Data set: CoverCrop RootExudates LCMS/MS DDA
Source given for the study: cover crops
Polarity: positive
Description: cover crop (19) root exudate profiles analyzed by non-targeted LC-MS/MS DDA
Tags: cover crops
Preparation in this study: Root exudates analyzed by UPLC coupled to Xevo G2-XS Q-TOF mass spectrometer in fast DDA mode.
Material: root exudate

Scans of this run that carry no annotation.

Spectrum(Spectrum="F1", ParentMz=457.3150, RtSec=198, data=[(114.096,0.78),(209.160,0.51),(209.168,0.83),(213.192,0.56),(214.150,0.60),(227.164,0.94),(231.103,0.59),(237.955,0.94),(319.204,0.50),(326.259,0.55),(335.969,1.00),(340.270,0.76),(344.256,0.50),(396.098,0.68),(403.227,0.65),(404.245,0.68),(439.183,0.73),(439.245,0.55)])

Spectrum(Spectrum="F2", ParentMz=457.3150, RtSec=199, data=[(213.160,0.30),(215.145,0.39),(219.951,0.34),(230.217,0.41),(230.232,0.45),(231.175,0.31),(237.953,0.32),(237.962,1.00),(308.241,0.33),(309.236,0.31),(313.222,0.28),(318.119,0.43),(335.963,0.41),(338.172,0.57),(356.174,0.40),(395.222,0.32),(422.195,0.29),(439.331,0.43)])

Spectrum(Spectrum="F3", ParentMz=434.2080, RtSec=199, data=[(108.049,0.62),(127.038,0.46),(127.052,0.70),(145.032,0.49),(149.023,0.39),(162.095,0.38),(172.096,0.43),(208.080,0.36),(222.147,0.40),(222.158,0.57),(237.150,0.50),(240.159,1.00),(244.039,0.49),(254.150,0.74),(379.305,0.74),(390.246,0.37),(416.236,0.41),(434.210,0.49)])

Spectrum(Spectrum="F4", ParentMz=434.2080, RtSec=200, data=[(108.051,1.00),(112.115,0.64),(197.114,0.45),(204.985,0.46),(231.115,0.47),(233.075,0.39),(258.172,0.52),(259.172,0.38),(270.210,0.34),(272.155,0.43),(273.084,0.35),(304.099,0.72),(370.143,0.62),(390.258,0.37),(416.226,0.81),(416.250,0.37),(418.184,0.33),(434.214,0.59)])

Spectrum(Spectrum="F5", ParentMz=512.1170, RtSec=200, data=[(157.051,0.27),(157.080,0.48),(218.042,0.35),(218.058,0.28),(257.106,0.47),(266.084,0.28),(290.094,0.34),(317.081,1.00),(317.094,0.88),(337.125,0.51),(348.000,0.28),(351.229,0.31),(380.098,0.50),(389.697,0.31),(390.024,0.33),(397.736,0.39),(476.156,0.28),(495.200,0.29)])

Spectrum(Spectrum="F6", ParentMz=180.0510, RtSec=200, data=[(56.967,0.05),(93.072,0.10),(98.958,0.06),(98.978,0.05),(111.051,0.06),(117.077,0.10),(140.055,0.10),(151.059,0.06),(152.061,1.00),(153.056,0.05),(153.072,0.37),(154.043,0.05),(154.085,0.06),(163.036,0.05),(165.060,0.08),(166.063,0.08),(169.105,0.07),(178.071,0.06)])

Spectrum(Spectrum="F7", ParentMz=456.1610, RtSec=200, data=[(112.085,0.38),(156.078,0.43),(204.984,0.59),(209.158,0.37),(219.146,0.52),(220.152,0.40),(276.124,0.76),(276.183,0.41),(294.153,0.52),(322.249,0.51),(341.308,0.37),(344.254,1.00),(357.015,0.36),(420.156,0.44),(438.157,0.39),(439.340,0.70),(440.312,0.47),(449.242,0.36)])

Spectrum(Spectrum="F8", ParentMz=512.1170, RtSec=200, data=[(130.048,0.29),(170.041,0.29),(216.030,0.27),(218.060,0.29),(222.110,0.31),(244.150,0.46),(269.151,0.44),(317.084,0.78),(317.112,0.66),(318.088,1.00),(351.144,0.31),(360.143,0.41),(364.137,0.31),(366.086,0.33),(394.134,0.34),(405.165,0.30),(494.218,0.46),(504.745,0.53)])

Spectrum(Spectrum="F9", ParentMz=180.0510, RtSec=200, data=[(95.974,0.14),(97.071,0.20),(98.969,0.21),(103.062,0.17),(110.060,0.23),(113.043,0.17),(119.081,0.15),(119.091,0.19),(127.056,0.22),(133.094,0.18),(139.050,0.40),(139.062,0.14),(140.065,0.25),(152.055,0.31),(152.062,1.00),(152.074,0.22),(153.065,0.15),(153.071,0.45)])

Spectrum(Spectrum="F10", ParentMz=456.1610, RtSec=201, data=[(131.051,0.53),(170.081,0.53),(209.167,0.79),(220.157,0.60),(220.167,0.62),(227.177,0.50),(243.139,0.51),(258.086,0.66),(258.136,0.57),(276.124,0.90),(302.070,0.93),(344.256,0.92),(369.201,0.97),(438.171,0.78),(438.220,0.63),(438.237,0.52),(439.331,1.00),(439.350,0.91)])

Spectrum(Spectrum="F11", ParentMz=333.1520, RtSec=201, data=[(145.077,0.04),(145.083,0.02),(174.083,0.03),(204.983,0.02),(233.093,0.13),(315.171,1.00),(316.175,0.11)])

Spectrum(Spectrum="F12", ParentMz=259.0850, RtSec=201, data=[(69.073,0.19),(93.077,0.11),(96.081,0.16),(100.114,0.14),(105.066,0.08),(105.076,0.20),(114.084,0.19),(114.092,1.00),(124.041,0.11),(139.076,0.15),(172.078,0.09),(178.087,0.12),(188.046,0.09),(200.078,0.07),(200.169,0.07),(214.144,0.10),(242.177,0.15),(254.088,0.11)])

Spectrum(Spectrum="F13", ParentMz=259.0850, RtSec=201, data=[(81.078,0.06),(96.082,0.06),(100.112,0.07),(101.035,0.05),(109.981,0.05),(114.092,1.00),(115.075,0.06),(140.082,0.15),(160.108,0.07),(174.133,0.06),(178.083,0.06),(183.079,0.04),(200.937,0.05),(201.087,0.05),(214.143,0.07),(216.098,0.05),(218.050,0.08),(244.110,0.06)])

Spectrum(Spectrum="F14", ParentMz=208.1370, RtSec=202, data=[(77.041,0.07),(79.054,0.18),(79.059,0.09),(81.069,0.19),(81.077,0.11),(84.959,1.00),(84.966,0.24),(85.964,0.08),(92.043,0.08),(109.066,0.13),(109.082,0.09),(126.098,0.19),(134.102,0.06),(148.116,0.14),(150.140,0.06),(164.116,0.06),(166.067,0.07),(191.165,0.06)])

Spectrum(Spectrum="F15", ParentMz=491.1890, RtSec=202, data=[(70.069,0.23),(157.110,0.54),(191.115,0.40),(255.074,0.33),(263.146,0.19),(273.866,0.21),(275.159,0.39),(276.161,0.37),(277.154,0.38),(277.168,1.00),(315.131,0.24),(343.087,0.19),(361.163,0.20),(389.257,0.29),(392.322,0.26),(419.131,0.19),(446.193,0.43),(461.234,0.36)])

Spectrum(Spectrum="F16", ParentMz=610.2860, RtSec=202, data=[(128.050,0.15),(187.061,0.10),(222.152,0.45),(267.091,0.20),(398.216,0.10),(398.236,0.17),(403.163,0.13),(404.175,0.12),(416.228,0.46),(420.224,0.12),(426.145,0.11),(447.151,0.16),(510.226,0.19),(574.252,0.11),(592.282,0.41),(592.303,1.00),(593.293,0.24),(593.317,0.34)])

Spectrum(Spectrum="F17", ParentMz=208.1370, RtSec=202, data=[(78.034,0.05),(79.055,0.08),(81.044,0.04),(81.073,0.22),(83.087,0.11),(84.960,1.00),(98.101,0.03),(107.077,0.09),(109.041,0.11),(109.067,0.16),(109.078,0.06),(112.993,0.03),(126.093,0.06),(131.085,0.05),(134.095,0.04),(152.072,0.04),(190.070,0.04),(208.139,0.07)])

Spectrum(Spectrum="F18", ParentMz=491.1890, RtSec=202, data=[(157.119,0.77),(172.132,0.50),(176.104,0.27),(197.052,0.41),(224.114,0.33),(276.161,0.28),(277.163,1.00),(277.185,0.38),(278.175,0.42),(289.109,0.28),(315.139,0.66),(316.151,0.33),(326.133,0.37),(374.219,0.33),(419.229,0.51),(442.155,0.62),(446.177,0.84),(491.184,0.99)])

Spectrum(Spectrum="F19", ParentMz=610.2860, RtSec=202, data=[(112.115,0.14),(129.060,0.07),(187.073,0.09),(222.153,0.48),(224.179,0.05),(240.158,0.08),(325.098,0.05),(398.211,0.06),(416.225,0.23),(416.239,0.17),(417.226,0.07),(480.651,0.05),(503.241,0.07),(519.188,0.07),(575.216,0.08),(589.914,0.06),(592.303,1.00),(593.296,0.27)])

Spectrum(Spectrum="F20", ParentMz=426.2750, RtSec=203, data=[(100.111,1.00),(163.118,0.08),(179.090,0.09),(204.111,0.09),(217.097,0.08),(218.115,0.08),(233.111,0.09),(234.115,0.09),(295.216,0.08),(324.061,0.08),(348.226,0.10),(350.222,0.08),(356.217,0.09),(356.240,0.26),(356.259,0.08),(373.251,0.19),(374.236,0.21),(391.248,0.14)])

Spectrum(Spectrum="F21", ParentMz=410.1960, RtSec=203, data=[(117.861,0.37),(188.076,0.37),(203.064,0.35),(217.087,0.41),(233.077,0.68),(251.104,0.98),(266.189,0.82),(267.159,0.42),(267.178,0.30),(282.138,0.29),(321.118,1.00),(365.143,0.42),(365.205,0.36),(367.241,0.45),(375.265,0.30),(392.804,0.33),(393.197,0.33),(394.321,0.30)])

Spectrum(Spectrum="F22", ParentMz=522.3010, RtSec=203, data=[(129.075,0.37),(152.054,0.37),(180.108,0.57),(197.081,0.46),(216.146,0.37),(229.024,0.35),(243.139,0.38),(256.151,0.51),(260.087,0.38),(277.113,0.52),(328.229,0.63),(347.161,0.53),(350.226,0.38),(360.239,0.42),(393.264,0.47),(434.727,0.59),(461.337,0.47),(505.201,1.00)])

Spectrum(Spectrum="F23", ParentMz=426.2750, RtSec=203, data=[(83.087,0.13),(100.112,1.00),(100.119,0.59),(177.114,0.11),(192.148,0.14),(221.130,0.17),(247.150,0.13),(281.045,0.12),(285.146,0.15),(321.116,0.22),(338.207,0.18),(338.221,0.26),(355.240,0.15),(356.215,0.15),(373.239,0.13),(373.252,0.12),(391.244,0.12),(391.262,0.13)])

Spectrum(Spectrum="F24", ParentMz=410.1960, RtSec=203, data=[(120.083,0.25),(136.077,0.31),(167.079,0.36),(175.115,0.21),(233.069,0.52),(241.169,0.22),(251.104,0.53),(255.142,0.26),(281.148,0.32),(321.128,0.26),(340.145,0.22),(358.234,0.27),(365.146,1.00),(365.157,0.85),(365.242,0.26),(392.203,0.40),(394.181,0.48),(410.199,0.35)])

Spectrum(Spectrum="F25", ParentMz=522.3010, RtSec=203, data=[(100.082,0.41),(140.071,0.36),(153.077,0.42),(201.133,0.46),(235.158,0.48),(288.101,0.31),(307.146,1.00),(318.127,0.43),(347.163,0.44),(391.161,0.40),(407.911,0.32),(419.159,0.58),(427.112,0.42),(477.026,0.41),(501.528,0.31),(503.729,0.40),(505.189,0.40),(505.234,0.50)])

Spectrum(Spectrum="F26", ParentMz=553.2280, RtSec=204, data=[(112.122,0.61),(181.089,0.44),(186.120,0.41),(213.130,0.65),(222.099,0.51),(259.114,0.43),(282.097,0.41),(328.087,0.55),(392.175,0.52),(423.170,0.45),(423.651,0.73),(436.190,0.44),(465.206,0.65),(482.234,0.60),(517.207,0.60),(535.277,1.00),(536.355,0.77),(547.635,0.47)])

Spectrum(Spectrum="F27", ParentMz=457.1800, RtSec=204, data=[(70.073,0.47),(100.080,0.30),(129.058,0.39),(231.224,0.31),(235.035,0.28),(239.113,0.32),(265.087,0.36),(335.178,0.26),(340.260,0.29),(340.272,0.29),(343.309,0.55),(344.258,1.00),(400.103,0.26),(414.282,0.37),(439.231,0.33),(439.330,0.40),(440.297,0.35),(441.325,0.34)])

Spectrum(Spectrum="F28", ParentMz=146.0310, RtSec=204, data=[(63.008,0.01),(77.039,0.03),(91.044,0.01),(91.054,0.03),(101.038,0.17),(102.033,0.01),(102.040,0.01),(103.037,0.01),(104.058,0.01),(116.060,0.01),(117.056,0.02),(118.076,0.01),(127.045,0.01),(128.051,1.00),(129.057,0.21),(129.077,0.02),(131.076,0.02),(131.082,0.02)])

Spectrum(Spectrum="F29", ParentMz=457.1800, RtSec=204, data=[(184.079,0.36),(196.124,0.37),(212.038,0.37),(230.222,0.57),(263.029,0.33),(300.151,0.50),(322.268,0.41),(326.297,0.41),(339.102,0.34),(340.261,0.40),(342.141,0.43),(343.303,0.40),(344.245,0.42),(344.260,0.68),(358.136,0.37),(366.110,0.32),(412.108,0.37),(439.329,1.00)])

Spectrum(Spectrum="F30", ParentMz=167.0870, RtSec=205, data=[(65.037,0.06),(65.041,0.05),(77.037,0.12),(80.945,0.07),(84.959,1.00),(84.964,0.68),(85.007,0.06),(97.039,0.13),(98.017,0.06),(98.045,0.09),(105.064,0.07),(110.047,0.05),(120.083,0.07),(124.066,0.05),(129.033,0.05),(129.066,0.05),(141.057,0.10),(153.076,0.06)])

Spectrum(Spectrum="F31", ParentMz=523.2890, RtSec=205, data=[(110.068,0.56),(199.084,1.00),(217.092,0.48),(220.085,0.41),(226.141,0.42),(258.050,0.55),(281.156,0.59),(296.201,0.41),(315.144,0.48),(325.112,0.75),(341.092,0.53),(347.171,0.69),(380.112,0.52),(413.234,0.48),(427.702,0.93),(430.464,0.40),(477.332,0.58),(480.244,0.51)])

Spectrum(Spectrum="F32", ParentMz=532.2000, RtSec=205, data=[(152.110,0.11),(175.101,0.12),(206.118,1.00),(208.133,0.14),(213.061,0.21),(227.049,0.18),(279.087,0.22),(288.114,0.10),(292.166,0.13),(305.089,0.16),(329.083,0.52),(330.914,0.11),(353.155,0.13),(370.157,0.11),(370.193,0.27),(420.098,0.15),(444.066,0.10),(478.207,0.15)])

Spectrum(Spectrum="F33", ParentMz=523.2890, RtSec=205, data=[(121.071,0.29),(197.068,0.25),(244.158,0.21),(333.023,0.23),(347.181,0.23),(365.161,0.25),(366.193,0.24),(372.265,0.24),(375.161,0.30),(429.138,0.30),(430.144,0.25),(464.291,0.43),(479.299,1.00),(483.190,0.39),(484.764,0.34),(488.314,0.27),(499.091,0.29),(506.290,0.27)])

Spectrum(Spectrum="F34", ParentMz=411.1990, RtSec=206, data=[(118.060,0.27),(131.121,0.47),(133.101,0.29),(150.099,0.34),(157.091,0.35),(169.137,0.29),(233.080,0.30),(296.202,0.57),(317.134,0.36),(349.688,0.40),(365.161,0.32),(367.234,0.36),(367.244,0.42),(367.260,0.34),(375.263,0.50),(393.215,0.86),(394.202,1.00),(395.222,0.62)])

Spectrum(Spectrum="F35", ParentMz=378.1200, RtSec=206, data=[(98.105,0.13),(156.076,0.14),(166.097,0.22),(229.035,0.22),(242.081,0.14),(243.089,0.88),(244.085,0.73),(244.097,1.00),(244.138,0.14),(245.085,0.18),(250.207,0.26),(255.034,0.12),(259.067,0.12),(317.120,0.15),(320.123,0.15),(332.186,0.13),(333.192,0.14),(360.147,0.12)])

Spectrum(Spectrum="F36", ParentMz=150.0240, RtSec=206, data=[(63.023,0.06),(65.036,0.06),(65.041,0.07),(93.056,0.10),(95.049,0.28),(95.061,0.06),(95.085,0.07),(96.051,0.06),(98.015,0.08),(103.051,0.07),(105.043,0.06),(106.025,0.19),(106.034,0.08),(107.038,0.45),(115.055,0.07),(118.032,0.12),(132.090,0.15),(135.033,1.00)])

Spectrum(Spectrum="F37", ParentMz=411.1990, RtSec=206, data=[(120.049,0.26),(129.059,0.20),(130.061,0.31),(165.036,0.20),(168.109,0.20),(237.119,0.23),(238.188,0.49),(265.148,0.21),(267.175,0.28),(280.128,0.26),(285.142,0.20),(289.109,0.26),(296.198,0.20),(364.120,0.22),(366.142,0.21),(393.192,0.26),(393.215,1.00),(394.193,0.70)])

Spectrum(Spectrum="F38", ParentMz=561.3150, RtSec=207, data=[(114.090,0.40),(159.076,0.48),(207.085,0.48),(226.125,0.73),(227.106,0.47),(241.169,0.43),(271.106,0.43),(295.188,0.76),(296.097,0.43),(310.132,0.90),(375.178,1.00),(382.047,0.42),(414.258,0.42),(443.465,0.62),(489.139,0.76),(500.744,0.44),(517.257,0.81),(520.103,0.44)])

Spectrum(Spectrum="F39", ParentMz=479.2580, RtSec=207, data=[(79.054,0.70),(119.092,0.70),(154.057,0.88),(165.108,0.88),(209.151,0.80),(214.199,0.64),(219.076,0.80),(289.161,0.86),(298.206,0.64),(300.211,0.90),(333.152,0.66),(335.169,0.78),(349.108,0.64),(354.199,0.79),(390.237,0.70),(436.157,0.66),(449.083,0.88),(461.294,1.00)])

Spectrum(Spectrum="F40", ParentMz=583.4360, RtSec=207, data=[(213.093,0.31),(227.176,0.33),(247.138,0.69),(301.131,0.38),(316.077,0.31),(322.247,1.00),(326.211,0.41),(359.664,0.36),(372.116,0.27),(404.123,0.32),(407.188,0.39),(414.855,0.29),(452.353,0.30),(537.282,0.32),(538.145,0.80),(549.131,0.37),(558.187,0.30),(562.952,0.31)])

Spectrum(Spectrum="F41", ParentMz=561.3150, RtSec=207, data=[(84.052,0.40),(129.051,0.38),(142.123,0.74),(171.119,0.63),(173.134,0.55),(216.057,0.60),(234.155,0.40),(249.118,0.43),(295.161,0.60),(371.255,0.53),(377.191,0.40),(383.188,0.76),(402.177,0.39),(410.112,0.40),(413.155,0.41),(492.704,1.00),(502.206,0.54),(539.765,0.63)])

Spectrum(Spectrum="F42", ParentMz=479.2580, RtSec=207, data=[(129.103,0.28),(218.122,0.37),(233.108,0.32),(272.126,0.28),(280.130,0.45),(282.167,0.55),(288.049,0.32),(335.077,0.34),(335.099,0.46),(342.161,0.32),(376.217,0.44),(377.151,0.32),(379.671,1.00),(394.238,0.29),(416.083,0.31),(461.109,0.49),(462.211,0.44),(471.198,0.30)])

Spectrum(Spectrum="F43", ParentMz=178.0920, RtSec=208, data=[(77.037,0.06),(91.057,0.11),(95.050,0.10),(96.037,0.25),(96.044,1.00),(96.050,0.28),(96.960,0.11),(96.965,0.06),(117.058,0.12),(117.063,0.12),(120.075,0.06),(135.029,0.06),(135.036,0.10),(145.096,0.06),(151.057,0.08),(152.068,0.12),(161.020,0.06),(161.032,0.06)])

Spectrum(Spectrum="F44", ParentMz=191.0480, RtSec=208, data=[(76.034,0.20),(91.059,0.25),(92.054,0.39),(109.080,0.33),(110.063,0.64),(115.053,0.20),(116.054,0.27),(118.065,0.38),(121.086,0.22),(128.050,0.23),(128.071,0.23),(145.028,0.29),(147.081,0.24),(155.064,0.40),(162.120,0.22),(164.066,0.31),(173.073,1.00),(174.073,0.22)])

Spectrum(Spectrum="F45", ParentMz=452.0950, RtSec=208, data=[(94.031,0.11),(112.093,0.13),(122.022,0.43),(122.028,1.00),(140.036,0.46),(166.043,0.11),(209.179,0.18),(231.179,0.10),(323.252,0.13),(327.063,0.11),(338.205,0.22),(346.128,0.12),(350.087,0.18),(352.215,0.42),(352.231,0.36),(407.258,0.19),(408.266,0.47),(434.274,0.14)])

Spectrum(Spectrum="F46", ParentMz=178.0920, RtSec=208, data=[(55.939,0.08),(59.074,0.12),(92.057,0.09),(96.043,1.00),(96.050,0.67),(97.048,0.14),(97.074,0.08),(105.034,0.28),(105.073,0.19),(107.052,0.14),(110.082,0.09),(115.059,0.13),(117.069,0.29),(119.090,0.08),(122.071,0.17),(132.085,0.09),(161.117,0.10),(176.062,0.11)])

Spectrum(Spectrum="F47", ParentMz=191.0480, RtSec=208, data=[(68.982,0.14),(77.044,0.13),(91.056,0.16),(93.040,0.15),(110.057,0.14),(110.063,0.50),(110.070,0.20),(117.068,0.16),(128.052,0.26),(130.066,0.38),(136.055,0.14),(145.036,0.16),(150.050,0.22),(155.058,0.14),(164.054,0.21),(164.060,0.20),(173.074,1.00),(189.060,0.17)])

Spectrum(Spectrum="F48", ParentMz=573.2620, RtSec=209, data=[(147.043,0.69),(174.003,0.42),(282.109,0.54),(285.109,0.36),(310.128,0.38),(329.119,0.54),(335.176,0.44),(359.094,0.54),(393.113,0.46),(393.206,0.45),(410.229,0.74),(422.145,0.39),(475.216,1.00),(493.218,0.49),(503.198,0.42),(529.287,0.52),(533.082,0.75),(556.258,0.68)])

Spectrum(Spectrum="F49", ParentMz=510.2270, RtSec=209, data=[(114.097,0.36),(146.078,0.32),(247.064,0.22),(248.147,0.18),(285.126,0.33),(317.182,0.20),(318.191,1.00),(331.184,0.26),(333.186,0.35),(349.193,0.16),(376.188,0.21),(395.174,0.26),(406.173,0.16),(464.271,0.26),(492.230,0.23),(492.263,0.16),(493.200,0.19),(510.225,0.58)])

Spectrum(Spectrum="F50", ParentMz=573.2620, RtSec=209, data=[(110.073,0.59),(141.114,0.59),(186.058,0.51),(246.146,1.00),(258.117,0.39),(260.165,0.38),(270.205,0.39),(278.200,0.58),(324.115,0.41),(354.078,0.40),(470.147,0.47),(492.213,0.58),(495.045,0.45),(501.328,0.37),(509.138,0.39),(555.219,0.70),(555.273,0.44),(555.297,0.98)])

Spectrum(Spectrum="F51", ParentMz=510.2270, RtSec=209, data=[(83.082,0.46),(144.038,0.56),(201.125,0.43),(213.098,0.40),(214.152,0.58),(227.070,0.81),(285.139,0.52),(316.244,0.39),(318.187,0.99),(318.200,0.43),(349.180,0.59),(362.153,0.46),(378.157,0.64),(393.103,0.47),(394.229,0.70),(399.102,1.00),(459.116,0.43),(510.225,0.42)])

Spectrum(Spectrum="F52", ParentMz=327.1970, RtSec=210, data=[(83.085,0.07),(100.114,0.21),(103.051,0.07),(112.113,1.00),(112.122,0.21),(130.016,0.08),(146.072,0.11),(149.027,0.12),(184.136,0.08),(184.151,0.08),(195.104,0.14),(209.120,0.07),(209.132,0.09),(209.143,0.06),(226.125,0.06),(227.134,0.08),(227.149,0.08),(242.118,0.26)])

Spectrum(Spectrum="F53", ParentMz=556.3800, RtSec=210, data=[(141.078,0.78),(169.052,1.00),(220.062,0.48),(242.170,0.42),(246.143,0.33),(291.092,0.40),(299.224,0.44),(300.172,0.32),(327.211,0.31),(351.847,0.33),(372.187,0.66),(377.232,0.73),(413.108,0.48),(439.154,0.39),(472.287,0.32),(515.064,0.52),(525.295,0.86),(529.163,0.44)])

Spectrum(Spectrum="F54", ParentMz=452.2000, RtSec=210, data=[(114.096,0.19),(144.049,0.24),(183.041,0.44),(197.177,0.29),(211.122,0.24),(212.057,0.18),(214.060,0.40),(247.165,0.19),(279.116,0.26),(311.060,0.20),(314.165,0.17),(336.224,0.17),(352.217,1.00),(352.231,0.33),(396.224,0.24),(435.329,0.31),(436.312,0.20),(452.202,0.17)])

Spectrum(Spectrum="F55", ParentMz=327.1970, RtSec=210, data=[(97.109,0.10),(100.114,0.16),(108.053,0.14),(112.114,1.00),(114.091,0.10),(134.045,0.10),(184.133,0.19),(195.109,0.09),(216.120,0.09),(226.125,0.19),(227.142,0.09),(228.132,0.12),(242.115,0.23),(242.126,0.20),(261.049,0.08),(263.015,0.11),(268.150,0.08),(327.197,0.55)])

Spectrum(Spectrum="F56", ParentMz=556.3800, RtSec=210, data=[(192.146,0.35),(203.102,0.45),(230.229,0.36),(282.155,0.34),(299.092,0.37),(312.112,0.43),(318.661,0.51),(322.096,0.58),(326.178,0.36),(360.176,0.84),(393.173,0.31),(410.266,0.31),(423.256,0.35),(466.072,0.53),(493.141,0.36),(521.211,0.42),(538.189,0.62),(538.408,1.00)])

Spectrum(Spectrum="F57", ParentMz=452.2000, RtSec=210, data=[(97.037,0.16),(133.047,0.14),(206.124,0.23),(232.067,0.17),(241.120,0.17),(274.120,0.21),(285.090,0.14),(303.224,0.35),(334.120,0.14),(349.198,0.15),(352.025,0.20),(352.153,0.13),(352.220,1.00),(353.232,0.16),(407.172,0.14),(416.190,0.14),(434.186,0.34),(435.338,0.13)])

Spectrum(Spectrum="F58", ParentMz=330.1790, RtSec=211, data=[(95.087,0.33),(112.119,0.22),(138.092,0.25),(149.023,0.67),(159.056,0.31),(173.098,0.22),(200.094,0.24),(201.058,0.24),(201.891,0.38),(217.107,0.26),(218.128,0.27),(230.080,0.20),(233.125,0.27),(253.086,0.22),(269.212,0.39),(270.080,0.26),(312.191,0.30),(330.176,1.00)])

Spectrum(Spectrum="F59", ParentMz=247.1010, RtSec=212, data=[(85.031,0.31),(93.069,0.16),(105.069,0.21),(113.024,1.00),(117.071,0.16),(124.087,0.25),(131.079,0.20),(132.077,0.14),(147.053,0.11),(155.096,0.14),(158.042,0.13),(165.057,0.12),(165.069,0.21),(166.081,0.12),(186.077,0.18),(192.982,0.13),(206.116,0.15),(230.167,0.12)])

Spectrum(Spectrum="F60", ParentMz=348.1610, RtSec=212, data=[(105.073,0.56),(146.072,0.39),(180.075,0.48),(186.083,0.52),(187.241,0.42),(201.138,0.39),(219.038,0.61),(224.091,0.66),(230.171,1.00),(231.124,0.73),(239.176,0.62),(240.182,0.56),(243.111,0.57),(256.149,0.52),(261.141,0.58),(285.123,0.47),(303.215,0.42),(348.157,0.70)])

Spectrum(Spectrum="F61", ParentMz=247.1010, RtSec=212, data=[(85.028,0.19),(87.049,0.10),(105.036,0.17),(105.071,0.26),(109.102,0.13),(111.057,0.09),(113.016,0.15),(113.024,1.00),(119.087,0.09),(128.065,0.12),(164.033,0.12),(165.067,0.20),(165.118,0.09),(166.049,0.14),(173.090,0.16),(202.161,0.09),(206.114,0.10),(229.060,0.15)])

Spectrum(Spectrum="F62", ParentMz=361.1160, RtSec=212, data=[(142.048,0.32),(148.107,0.27),(156.101,0.29),(169.066,0.22),(185.066,0.24),(196.997,0.30),(197.020,0.32),(199.037,0.36),(233.057,0.31),(245.081,0.31),(248.074,0.38),(261.132,1.00),(272.096,0.27),(284.144,0.24),(287.119,0.34),(288.156,0.34),(299.153,0.42),(344.212,0.50)])

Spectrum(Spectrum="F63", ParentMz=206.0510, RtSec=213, data=[(77.037,0.20),(77.042,0.24),(103.056,0.27),(107.061,0.86),(118.064,0.26),(119.050,0.14),(119.086,0.17),(120.083,1.00),(121.086,0.17),(121.094,0.31),(131.077,0.14),(135.104,0.15),(147.082,0.15),(162.088,0.17),(163.098,0.45),(164.109,0.15),(166.067,0.19),(189.104,0.20)])

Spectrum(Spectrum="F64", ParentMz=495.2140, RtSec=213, data=[(112.113,0.09),(190.133,0.09),(195.079,0.11),(224.106,0.08),(260.115,0.09),(273.159,0.12),(315.167,0.10),(333.185,1.00),(347.220,0.08),(378.194,0.09),(381.836,0.11),(434.286,0.09),(435.221,0.18),(436.221,0.08),(447.173,0.14),(449.159,0.08),(477.245,0.08),(480.305,0.09)])

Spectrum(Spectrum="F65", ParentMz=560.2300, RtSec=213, data=[(109.066,0.04),(120.084,0.04),(264.173,0.07),(276.177,0.05),(294.190,0.46),(295.191,0.04),(312.198,0.05),(313.198,0.04),(333.084,0.05),(370.670,0.04),(373.190,0.04),(387.686,0.05),(469.139,0.06),(516.262,1.00),(516.281,0.31),(517.257,0.12),(517.273,0.09),(537.139,0.06)])

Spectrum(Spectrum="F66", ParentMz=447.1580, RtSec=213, data=[(162.138,0.39),(168.039,0.26),(179.118,0.41),(187.112,0.87),(224.159,0.27),(226.095,0.26),(304.186,0.32),(346.247,0.30),(354.849,0.31),(376.139,0.35),(385.091,0.35),(387.188,0.30),(389.180,1.00),(393.266,0.39),(394.182,0.24),(411.291,0.28),(429.297,0.60),(438.119,0.36)])

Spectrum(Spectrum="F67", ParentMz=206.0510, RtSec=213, data=[(80.051,0.31),(91.059,0.10),(93.058,0.17),(103.051,0.12),(103.055,0.34),(104.058,0.16),(107.063,0.67),(110.020,0.12),(117.060,0.19),(118.069,0.33),(120.082,1.00),(121.091,0.22),(122.102,0.10),(147.088,0.13),(162.088,0.13),(163.094,0.15),(164.106,0.29),(189.136,0.19)])

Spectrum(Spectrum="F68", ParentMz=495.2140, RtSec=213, data=[(112.115,0.09),(251.150,0.08),(252.078,0.09),(273.162,0.28),(274.162,0.07),(293.120,0.10),(310.168,0.11),(333.184,1.00),(334.168,0.11),(334.182,0.28),(334.197,0.12),(380.808,0.12),(394.690,0.09),(433.144,0.14),(435.217,0.22),(435.235,0.08),(436.241,0.13),(452.124,0.10)])

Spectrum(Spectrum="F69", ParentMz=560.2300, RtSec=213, data=[(188.039,0.03),(215.140,0.04),(230.159,0.04),(247.140,0.04),(294.188,0.35),(295.185,0.07),(312.186,0.05),(312.205,0.10),(349.113,0.04),(376.164,0.04),(407.682,0.04),(423.725,0.05),(433.141,0.03),(474.252,0.05),(516.262,1.00),(517.243,0.05),(517.268,0.29),(543.305,0.08)])

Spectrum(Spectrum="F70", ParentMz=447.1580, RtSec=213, data=[(119.057,0.50),(153.109,0.77),(182.132,0.66),(198.119,0.54),(203.115,0.77),(209.161,0.46),(215.073,0.57),(235.166,0.49),(343.080,0.64),(367.207,0.49),(390.178,0.46),(403.111,0.61),(406.143,0.62),(411.296,0.51),(412.228,0.47),(420.211,0.58),(429.192,0.54),(429.246,1.00)])

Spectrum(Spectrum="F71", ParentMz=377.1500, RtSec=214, data=[(98.064,0.49),(109.999,0.74),(112.111,0.48),(114.127,0.77),(115.055,0.79),(129.106,0.68),(204.032,0.53),(219.007,0.49),(230.063,0.95),(242.012,0.52),(252.038,0.49),(271.163,0.65),(275.108,1.00),(287.155,0.88),(288.194,0.62),(290.101,0.56),(335.983,0.71),(359.182,0.97)])

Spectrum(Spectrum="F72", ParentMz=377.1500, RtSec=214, data=[(102.056,0.52),(108.042,0.52),(112.115,0.77),(159.118,0.77),(160.082,0.52),(163.092,0.63),(188.139,0.89),(201.092,0.86),(222.174,0.67),(237.101,0.55),(237.138,0.87),(241.069,0.73),(247.134,0.55),(259.141,0.52),(291.130,0.67),(332.072,1.00),(361.234,0.56),(367.408,0.81)])

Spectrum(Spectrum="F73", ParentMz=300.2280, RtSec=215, data=[(100.112,1.00),(107.052,0.13),(114.088,0.20),(114.097,0.37),(115.086,0.16),(115.093,0.30),(117.137,0.11),(121.102,0.10),(138.132,0.16),(139.116,0.10),(149.028,0.23),(166.127,0.28),(172.109,0.14),(182.124,0.11),(195.149,0.24),(241.168,0.10),(265.229,0.46),(265.241,0.13)])

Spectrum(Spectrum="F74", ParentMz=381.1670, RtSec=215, data=[(139.077,0.61),(159.077,0.41),(179.088,0.41),(220.071,0.37),(227.073,0.62),(230.088,0.46),(250.062,0.37),(253.091,0.81),(253.154,1.00),(257.128,0.55),(264.088,0.53),(274.149,0.44),(283.163,0.43),(324.240,0.69),(335.154,0.37),(363.116,0.43),(363.192,0.51),(364.258,0.62)])
